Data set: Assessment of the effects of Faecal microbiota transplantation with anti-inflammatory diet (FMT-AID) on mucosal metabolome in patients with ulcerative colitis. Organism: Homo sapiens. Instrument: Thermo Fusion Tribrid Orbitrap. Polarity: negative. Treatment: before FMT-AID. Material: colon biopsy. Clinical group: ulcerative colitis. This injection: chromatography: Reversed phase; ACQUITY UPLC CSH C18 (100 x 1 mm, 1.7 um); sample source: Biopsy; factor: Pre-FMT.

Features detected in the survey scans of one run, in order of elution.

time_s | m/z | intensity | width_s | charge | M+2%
496 | 68.9955 | 8.3e3 | 12 | - | -
496 | 332.1540 | 7.9e3 | 18 | - | -
498 | 149.0607 | 1.1e5 | 9 | - | -
498 | 390.9963 | 7.9e4 | 7 | 1 | -
498 | 121.0657 | 7.4e4 | 7 | - | -
498 | 292.9761 | 6.6e4 | 7 | - | -
498 | 251.0094 | 5.5e4 | 7 | - | -
498 | 477.0782 | 5.0e4 | 5 | - | -
498 | 397.0131 | 4.6e4 | 11 | - | -
498 | 458.9837 | 2.8e4 | 12 | - | -
498 | 369.9995 | 2.3e4 | 7 | - | -
498 | 321.9789 | 1.7e4 | 11 | - | -
498 | 332.9687 | 1.5e4 | 7 | - | -
498 | 189.1134 | 1.5e4 | 12 | - | -
498 | 305.0644 | 1.5e4 | 11 | - | -
498 | 379.0085 | 1.4e4 | 7 | - | -
498 | 318.9970 | 1.3e4 | 7 | - | -
498 | 319.1301 | 1.2e4 | 12 | - | -
498 | 333.0458 | 1.2e4 | 7 | - | -
498 | 307.0314 | 1.2e4 | 7 | - | -
498 | 379.9844 | 1.2e4 | 7 | - | -
498 | 183.0047 | 1.1e4 | 21 | - | -
500 | 278.0284 | 1.1e5 | 9 | 1 | -
500 | 289.0388 | 5.6e4 | 7 | - | -
500 | 193.0444 | 4.0e4 | 7 | - | -
500 | 340.9815 | 3.8e4 | 9 | - | -
500 | 193.0791 | 3.7e4 | 7 | - | -
500 | 207.0300 | 2.7e4 | 18 | - | -
500 | 376.1339 | 2.7e4 | 7 | - | -
500 | 338.9812 | 1.9e4 | 11 | - | -
500 | 342.9771 | 1.7e4 | 7 | - | -
500 | 231.1239 | 1.6e4 | 44 | - | -
500 | 193.0588 | 1.5e4 | 12 | - | -
500 | 253.0066 | 1.3e4 | 11 | - | -
500 | 375.1781 | 1.3e4 | 14 | - | -
500 | 277.0121 | 1.3e4 | 9 | - | -
500 | 526.9712 | 1.3e4 | 11 | - | -
500 | 195.0662 | 9.7e3 | 57 | - | -
500 | 259.0284 | 7.2e3 | 14 | - | -
501 | 515.2186 | 1.7e4 | 7 | - | -
501 | 197.0819 | 1.6e4 | 20 | - | -
501 | 150.0018 | 1.4e4 | 9 | - | -
501 | 354.2037 | 1.3e4 | 7 | - | -
501 | 130.9286 | 9.0e3 | 14 | - | -
501 | 229.0119 | 8.7e3 | 18 | - | -
501 | 147.0451 | 6.7e3 | 16 | - | -
503 | 400.1914 | 4.1e4 | 7 | - | -
503 | 571.2650 | 3.1e4 | 5 | - | -
503 | 337.1230 | 3.0e4 | 7 | - | -
503 | 191.0351 | 2.0e4 | 7 | - | -
503 | 432.1812 | 1.4e4 | 9 | - | -
503 | 225.0170 | 9.1e3 | 76 | - | -
503 | 210.0409 | 7.0e3 | 25 | - | -
503 | 155.0349 | 6.8e3 | 32 | - | -
503 | 162.0489 | 6.1e3 | 7 | - | -
503 | 195.0299 | 6.0e3 | 28 | - | -
505 | 137.0243 | 1.1e5 | 46 | - | -
505 | 209.0796 | 7.9e4 | 7 | - | -
505 | 237.1134 | 2.4e4 | 9 | - | -
505 | 222.0773 | 2.2e4 | 25 | - | -
505 | 277.0672 | 1.9e4 | 7 | - | -
505 | 271.0502 | 1.7e4 | 7 | - | -
505 | 160.9766 | 1.3e4 | 259 | - | -
505 | 266.5379 | 9.9e3 | 69 | - | -
505 | 114.0559 | 8.9e3 | 194 | - | -
505 | 585.2528 | 7.5e3 | 7 | - | -
505 | 203.9949 | 7.0e3 | 21 | - | -
505 | 268.0420 | 6.1e3 | 14 | - | -
507 | 243.1239 | 2.4e4 | 20 | - | -
507 | 241.0732 | 2.0e4 | 7 | - | -
507 | 295.1189 | 1.5e4 | 11 | - | -
507 | 253.1083 | 1.4e4 | 16 | - | -
507 | 452.1499 | 1.4e4 | 7 | - | -
507 | 431.2289 | 1.4e4 | 7 | - | -
507 | 287.0233 | 1.1e4 | 46 | - | -
507 | 696.7726 | 9.9e3 | 9 | - | -
507 | 248.0726 | 9.8e3 | 55 | - | -
507 | 202.0722 | 9.2e3 | 274 | - | -
507 | 246.0624 | 8.6e3 | 71 | - | -
508 | 171.1026 | 8.1e4 | 11 | - | -
508 | 385.6651 | 4.8e4 | 14 | 2 | -
508 | 794.3198 | 4.2e4 | 16 | - | -
508 | 836.3669 | 2.4e4 | 7 | - | -
508 | 185.0383 | 2.3e4 | 85 | - | -
508 | 617.7375 | 2.1e4 | 12 | 2 | -
508 | 381.1070 | 2.0e4 | 7 | - | -
508 | 203.1290 | 1.3e4 | 14 | - | -
508 | 375.1664 | 1.2e4 | 12 | - | -
508 | 85.8152 | 1.2e4 | 11 | - | -
508 | 213.0746 | 1.2e4 | 16 | - | -
508 | 816.3021 | 1.2e4 | 9 | - | -
508 | 236.0256 | 9.4e3 | 78 | - | -
508 | 259.1189 | 6.4e3 | 9 | - | -
510 | 211.0976 | 2.2e4 | 27 | - | -
510 | 266.0180 | 1.6e4 | 87 | - | -
510 | 289.1295 | 1.6e4 | 7 | - | -
510 | 245.1396 | 1.3e4 | 14 | - | -
510 | 167.0713 | 8.5e3 | 50 | - | -
512 | 941.4458 | 8.2e4 | 5 | 1 | -
512 | 267.0440 | 5.6e4 | 119 | 2 | -
512 | 266.0362 | 3.7e4 | 128 | - | -
512 | 364.1252 | 3.4e4 | 185 | - | -
512 | 162.0560 | 1.6e4 | 7 | - | -
512 | 254.9391 | 1.4e4 | 99 | - | -
512 | 187.1339 | 1.1e4 | 9 | - | -
512 | 455.0976 | 8.7e3 | 52 | - | -
512 | 205.0871 | 8.6e3 | 44 | - | -
512 | 177.0556 | 7.3e3 | 27 | - | -
512 | 325.8624 | 6.8e3 | 14 | - | -
514 | 202.9971 | 6.2e4 | 118 | - | -
514 | 289.1658 | 3.4e4 | 7 | - | -
514 | 677.3413 | 3.1e4 | 7 | - | -
514 | 286.0948 | 2.4e4 | 9 | - | -
514 | 267.1240 | 2.2e4 | 11 | - | -
514 | 317.1508 | 1.9e4 | 14 | - | -
514 | 204.9566 | 1.8e4 | 133 | - | -
514 | 434.1760 | 1.7e4 | 11 | - | -
514 | 795.3231 | 1.7e4 | 12 | - | -
514 | 376.2343 | 1.6e4 | 7 | - | -
514 | 269.2124 | 7.7e3 | 20 | - | -
514 | 166.9941 | 7.7e3 | 11 | - | -
514 | 71.0136 | 7.5e3 | 44 | - | -
514 | 242.1763 | 7.4e3 | 25 | - | -
514 | 289.9345 | 6.9e3 | 27 | - | -
514 | 193.9917 | 6.8e3 | 32 | - | -
514 | 166.0590 | 6.6e3 | 16 | - | -
514 | 102.9377 | 6.3e3 | 11 | - | -
514 | 307.8907 | 6.2e3 | 21 | - | -
516 | 185.0819 | 4.0e4 | 32 | - | -
516 | 322.1145 | 3.0e4 | 229 | - | -
516 | 89.0258 | 1.1e4 | 43 | - | -
516 | 251.0309 | 1.1e4 | 82 | - | -
516 | 176.9520 | 9.5e3 | 41 | - | -
516 | 174.9605 | 7.7e3 | 21 | - | -
517 | 469.2670 | 6.2e4 | 7 | - | -
517 | 671.3085 | 5.3e4 | 7 | - | -
517 | 199.0976 | 3.5e4 | 21 | - | -
517 | 154.9740 | 2.9e4 | 123 | - | -
517 | 716.3633 | 2.6e4 | 7 | - | -
517 | 244.9717 | 2.0e4 | 50 | - | -
517 | 294.9538 | 1.9e4 | 59 | - | -
517 | 381.0288 | 1.8e4 | 71 | - | -
517 | 155.0713 | 1.6e4 | 36 | - | -
517 | 259.0102 | 1.1e4 | 18 | - | -
517 | 268.9548 | 1.1e4 | 59 | - | -
517 | 218.9723 | 1.0e4 | 80 | - | -
517 | 178.9573 | 8.2e3 | 53 | - | -
517 | 221.9867 | 8.1e3 | 18 | - | -
517 | 247.0647 | 7.3e3 | 50 | - | -
517 | 252.9036 | 6.8e3 | 21 | - | -
519 | 231.0516 | 3.1e4 | 110 | - | -
519 | 246.0750 | 3.1e4 | 93 | 2 | -
519 | 277.1083 | 2.4e4 | 9 | - | -
519 | 693.8685 | 2.1e4 | 7 | - | -
519 | 258.0205 | 1.5e4 | 78 | - | -
519 | 273.1346 | 1.4e4 | 14 | - | -
519 | 319.1666 | 1.3e4 | 9 | - | -
519 | 576.8641 | 1.2e4 | 44 | - | -
519 | 169.0142 | 1.2e4 | 206 | - | -
519 | 224.9994 | 7.7e3 | 28 | - | -
519 | 211.9181 | 6.7e3 | 18 | - | -
521 | 172.9913 | 6.9e4 | 85 | - | -
521 | 152.0352 | 5.3e4 | 16 | - | -
521 | 116.9307 | 1.4e4 | 50 | - | -
521 | 387.0076 | 1.1e4 | 7 | - | -
521 | 89.0150 | 9.8e3 | 59 | - | -
521 | 174.9305 | 6.3e3 | 16 | - | -
523 | 159.1026 | 1.0e5 | 9 | - | -
523 | 178.0509 | 4.5e4 | 14 | - | -
523 | 372.9016 | 3.4e4 | 59 | - | -
523 | 241.1083 | 1.5e4 | 14 | - | -
523 | 239.0927 | 1.3e4 | 28 | - | -
523 | 458.8617 | 1.2e4 | 50 | - | -
523 | 102.9486 | 1.1e4 | 73 | - | -
523 | 189.1133 | 9.7e3 | 14 | - | -
523 | 89.0333 | 8.3e3 | 18 | - | -
524 | 258.1712 | 1.0e5 | 7 | - | -
524 | 90.9940 | 4.0e4 | 9 | - | -
524 | 694.1738 | 1.6e4 | 14 | - | -
524 | 171.9469 | 1.0e4 | 60 | - | -
524 | 116.9308 | 1.0e4 | 48 | - | -
524 | 286.9699 | 1.0e4 | 53 | - | -
524 | 145.9416 | 1.0e4 | 107 | - | -
524 | 100.9352 | 9.1e3 | 23 | - | -
524 | 349.0026 | 8.0e3 | 14 | - | -
524 | 139.0399 | 7.9e3 | 44 | - | -
524 | 210.0408 | 7.8e3 | 12 | - | -
524 | 229.1082 | 6.7e3 | 20 | - | -
526 | 190.9284 | 9.9e4 | 91 | - | -
526 | 140.9859 | 6.5e4 | 220 | - | -
526 | 171.0121 | 5.7e4 | 92 | - | -
526 | 163.0400 | 4.5e4 | 114 | - | -
526 | 313.1196 | 3.2e4 | 9 | - | -
526 | 223.0964 | 2.3e4 | 9 | - | -
526 | 508.8766 | 1.9e4 | 52 | - | -
526 | 207.0661 | 1.5e4 | 30 | - | -
526 | 212.0024 | 1.5e4 | 103 | - | -
526 | 183.0299 | 1.2e4 | 124 | - | -
526 | 187.0400 | 1.0e4 | 7 | - | -
526 | 259.9338 | 9.7e3 | 53 | - | -
526 | 259.0283 | 9.6e3 | 16 | - | -
526 | 420.9069 | 8.6e3 | 37 | - | -
526 | 193.9519 | 7.8e3 | 18 | - | -
526 | 234.9119 | 7.4e3 | 30 | - | -
528 | 194.9243 | 4.6e4 | 89 | - | -
528 | 422.1823 | 3.7e4 | 5 | - | -
528 | 213.9639 | 1.0e4 | 71 | - | -
528 | 188.9331 | 8.3e3 | 20 | - | -
528 | 251.1291 | 8.1e3 | 18 | - | -
528 | 163.0247 | 7.3e3 | 16 | - | -
530 | 265.1083 | 2.4e4 | 11 | - | -
530 | 237.0765 | 1.0e4 | 25 | - | -
530 | 283.1188 | 8.5e3 | 14 | - | -
530 | 606.2748 | 6.8e3 | 9 | - | -
530 | 109.0293 | 6.6e3 | 18 | - | -
532 | 257.0491 | 3.3e4 | 64 | - | -
532 | 213.1133 | 2.3e4 | 21 | - | -
532 | 387.2391 | 1.8e4 | 7 | - | -
532 | 232.9148 | 1.7e4 | 59 | - | -
532 | 257.1661 | 1.0e4 | 7 | - | -
532 | 238.0776 | 9.4e3 | 25 | - | -
532 | 292.9869 | 8.7e3 | 44 | - | -
532 | 343.2128 | 8.5e3 | 21 | - | -
532 | 259.1552 | 8.0e3 | 14 | - | -
532 | 259.0102 | 6.5e3 | 14 | - | -
533 | 232.5611 | 3.3e4 | 110 | - | -
533 | 213.0153 | 1.9e4 | 46 | - | -
533 | 159.9792 | 9.1e3 | 34 | - | -
533 | 130.9835 | 7.9e3 | 34 | - | -
533 | 196.9218 | 7.8e3 | 23 | - | -
533 | 252.0387 | 7.8e3 | 20 | - | -
535 | 294.9860 | 1.0e5 | 11 | - | -
535 | 248.9805 | 8.8e4 | 12 | - | -
535 | 230.9970 | 7.2e4 | 77 | 1 | -
535 | 421.1871 | 4.9e4 | 5 | - | -
535 | 541.2658 | 3.9e4 | 7 | - | -
535 | 90.9936 | 3.8e4 | 11 | - | -
535 | 440.8892 | 2.7e4 | 55 | - | -
535 | 452.9230 | 2.6e4 | 50 | - | -
535 | 514.8935 | 2.5e4 | 46 | - | -
535 | 104.9537 | 2.1e4 | 290 | - | -
535 | 409.2235 | 1.4e4 | 12 | - | -
535 | 429.2133 | 1.3e4 | 9 | - | -
535 | 520.9105 | 1.2e4 | 39 | - | -
535 | 130.9288 | 1.2e4 | 34 | - | -
535 | 232.9319 | 1.2e4 | 57 | - | -
535 | 207.0147 | 1.1e4 | 20 | - | -
535 | 116.9145 | 7.9e3 | 50 | - | -
535 | 526.8493 | 6.9e3 | 36 | - | -
537 | 407.2077 | 1.2e5 | 7 | - | -
537 | 329.1906 | 7.2e4 | 7 | - | -
537 | 223.0977 | 6.9e4 | 11 | - | -
537 | 385.1870 | 3.9e4 | 7 | - | -
537 | 302.1976 | 2.0e4 | 11 | - | -
537 | 238.9318 | 2.0e4 | 52 | - | -
537 | 397.1784 | 1.9e4 | 11 | - | -
537 | 450.0585 | 1.7e4 | 73 | - | -
537 | 365.0338 | 1.3e4 | 53 | - | -
537 | 248.0777 | 9.7e3 | 11 | - | -
537 | 224.0619 | 8.2e3 | 21 | - | -
537 | 456.8616 | 7.9e3 | 28 | - | -
537 | 288.9366 | 7.8e3 | 39 | - | -
537 | 100.9224 | 7.3e3 | 30 | - | -
537 | 262.0701 | 7.1e3 | 21 | - | -
537 | 115.9069 | 6.2e3 | 30 | - | -
539 | 240.0515 | 3.0e4 | 12 | - | -
539 | 316.2131 | 2.6e4 | 9 | - | -
539 | 156.9875 | 2.3e4 | 7 | - | -
539 | 233.0573 | 1.7e4 | 128 | - | -
539 | 300.9023 | 1.6e4 | 52 | - | -
539 | 215.9218 | 1.5e4 | 57 | - | -
539 | 257.1396 | 1.3e4 | 60 | - | -
539 | 365.1971 | 1.1e4 | 23 | - | -
539 | 368.8898 | 1.1e4 | 52 | - | -
539 | 362.8755 | 9.2e3 | 43 | - | -
539 | 134.9217 | 8.0e3 | 23 | - | -
539 | 255.0334 | 8.0e3 | 36 | - | -
539 | 364.9974 | 8.0e3 | 18 | - | -
539 | 246.9366 | 7.2e3 | 28 | - | -
539 | 277.1448 | 7.0e3 | 14 | - | -
540 | 159.1026 | 8.7e4 | 11 | - | -
540 | 154.9904 | 6.7e4 | 7 | - | -
540 | 166.0509 | 3.9e4 | 11 | - | -
540 | 299.0311 | 3.0e4 | 25 | - | -
540 | 287.1502 | 2.9e4 | 11 | - | -
540 | 299.9193 | 1.6e4 | 76 | - | -
540 | 260.9023 | 1.2e4 | 94 | - | -
540 | 582.8810 | 1.1e4 | 43 | - | -
540 | 708.1896 | 1.0e4 | 7 | - | -
540 | 240.0807 | 9.5e3 | 115 | - | -
540 | 324.8824 | 8.7e3 | 39 | - | -
540 | 240.9288 | 8.1e3 | 37 | - | -
540 | 191.1077 | 7.5e3 | 9 | - | -
540 | 421.0602 | 7.1e3 | 14 | - | -
542 | 192.9288 | 1.2e5 | 89 | - | -
542 | 146.9232 | 5.6e4 | 89 | - | -
542 | 253.1083 | 5.1e4 | 9 | - | -
542 | 91.0128 | 3.7e4 | 21 | - | -
542 | 209.0819 | 3.4e4 | 7 | - | -
542 | 376.2342 | 3.2e4 | 7 | - | -
542 | 143.0712 | 1.7e4 | 144 | - | -
542 | 90.9962 | 1.2e4 | 25 | - | -
542 | 328.8897 | 1.0e4 | 44 | - | -
542 | 249.9640 | 1.0e4 | 48 | - | -
542 | 334.9067 | 9.0e3 | 32 | - | -
542 | 89.0334 | 7.2e3 | 12 | - | -
544 | 483.2350 | 1.1e5 | 7 | 1 | -
544 | 258.9160 | 3.0e4 | 82 | - | -
544 | 198.9316 | 2.7e4 | 80 | - | -
544 | 396.8913 | 2.4e4 | 54 | - | -
544 | 283.1553 | 2.0e4 | 16 | - | -
544 | 306.9193 | 1.8e4 | 48 | - | -
544 | 325.2021 | 1.3e4 | 7 | - | -
544 | 253.9188 | 1.2e4 | 178 | - | -
544 | 148.9389 | 1.1e4 | 119 | - | -
544 | 251.0308 | 8.3e3 | 11 | - | -
546 | 384.9355 | 4.5e4 | 52 | - | -
546 | 417.2132 | 3.0e4 | 9 | - | -
546 | 226.9661 | 2.4e4 | 57 | - | -
546 | 179.0713 | 2.1e4 | 16 | - | -
546 | 322.8869 | 2.1e4 | 75 | - | -
546 | 281.1761 | 1.6e4 | 7 | - | -
546 | 464.8787 | 1.2e4 | 43 | - | -
546 | 180.8996 | 1.1e4 | 59 | - | -
546 | 255.1603 | 1.0e4 | 25 | - | -
548 | 316.9480 | 9.6e4 | 53 | - | -
548 | 325.1660 | 9.2e4 | 11 | 1 | -
548 | 169.0869 | 9.0e4 | 18 | - | -
548 | 102.9566 | 5.9e4 | 62 | - | -
548 | 446.9060 | 4.3e4 | 52 | - | -
548 | 260.9164 | 4.2e4 | 78 | - | -
548 | 404.2655 | 2.5e4 | 7 | - | -
548 | 235.0977 | 2.4e4 | 9 | - | -
548 | 223.1340 | 2.4e4 | 7 | - | -
548 | 330.8993 | 1.6e4 | 46 | - | -
548 | 390.8745 | 1.6e4 | 53 | - | -
548 | 112.9990 | 1.5e4 | 53 | - | -
548 | 387.2390 | 1.2e4 | 9 | - | -
548 | 320.8865 | 1.2e4 | 84 | - | -
548 | 183.1026 | 1.1e4 | 78 | - | -
548 | 413.2182 | 9.8e3 | 20 | - | -
548 | 398.8868 | 9.4e3 | 48 | - | -
548 | 233.0820 | 9.3e3 | 9 | - | -
548 | 362.9411 | 8.1e3 | 46 | - | -
548 | 155.0016 | 7.4e3 | 30 | - | -
549 | 431.1713 | 9.5e4 | 7 | - | -
549 | 378.9186 | 9.5e4 | 55 | - | -
549 | 299.1653 | 5.0e4 | 7 | - | -
549 | 328.9039 | 3.6e4 | 57 | - | -
549 | 289.0695 | 3.3e4 | 7 | - | -
549 | 475.1981 | 2.6e4 | 7 | - | -
549 | 267.0876 | 2.2e4 | 14 | - | -
549 | 309.1748 | 2.1e4 | 21 | - | -
549 | 326.9035 | 2.1e4 | 59 | - | -
549 | 255.0727 | 2.1e4 | 11 | - | -
549 | 262.9119 | 1.7e4 | 57 | - | -
549 | 394.8910 | 1.7e4 | 53 | - | -
549 | 552.3676 | 1.6e4 | 39 | - | -
549 | 224.0565 | 1.2e4 | 7 | - | -
549 | 413.2547 | 1.2e4 | 20 | - | -
549 | 195.0663 | 1.0e4 | 48 | - | -
549 | 285.1709 | 9.8e3 | 22 | - | -
549 | 269.2124 | 9.3e3 | 21 | - | -
551 | 237.1135 | 1.0e5 | 5 | - | -
551 | 429.2132 | 7.2e4 | 7 | - | -
551 | 625.2618 | 4.4e4 | 9 | - | -
551 | 383.2077 | 2.3e4 | 9 | - | -
551 | 129.9362 | 2.2e4 | 82 | - | -
551 | 353.1968 | 2.0e4 | 12 | - | -
551 | 417.1896 | 1.8e4 | 9 | - | -
551 | 203.1289 | 1.5e4 | 12 | - | -
551 | 463.1611 | 1.4e4 | 9 | - | -
551 | 114.9897 | 1.4e4 | 116 | - | -
551 | 257.9191 | 1.1e4 | 50 | - | -
551 | 287.6119 | 1.1e4 | 85 | - | -
551 | 374.9067 | 1.1e4 | 37 | - | -
551 | 193.9917 | 9.2e3 | 20 | - | -
551 | 373.1329 | 9.2e3 | 48 | - | -
551 | 297.2437 | 8.5e3 | 57 | - | -
551 | 588.3309 | 7.9e3 | 16 | - | -
553 | 449.0549 | 7.3e4 | 64 | - | -
553 | 393.1664 | 7.3e4 | 7 | - | -
553 | 241.1447 | 6.0e4 | 11 | - | -
553 | 225.1497 | 4.1e4 | 7 | - | -
553 | 371.2440 | 2.8e4 | 15 | - | -
553 | 415.2702 | 2.3e4 | 7 | - | -
553 | 199.1340 | 2.2e4 | 7 | - | -
553 | 259.1553 | 1.8e4 | 7 | - | -
553 | 211.1340 | 1.5e4 | 16 | - | -
553 | 297.1709 | 1.5e4 | 45 | - | -
553 | 266.9192 | 1.1e4 | 52 | - | -
553 | 89.0258 | 8.4e3 | 22 | - | -
555 | 289.1059 | 8.3e4 | 9 | - | -
555 | 357.0933 | 6.4e4 | 7 | - | -
555 | 278.1530 | 6.0e4 | 5 | - | -
555 | 357.0619 | 3.0e4 | 7 | - | -
555 | 294.1712 | 2.9e4 | 7 | - | -
555 | 218.9635 | 1.8e4 | 21 | - | -
555 | 209.1184 | 1.3e4 | 12 | - | -
556 | 437.2158 | 5.9e4 | 9 | - | -
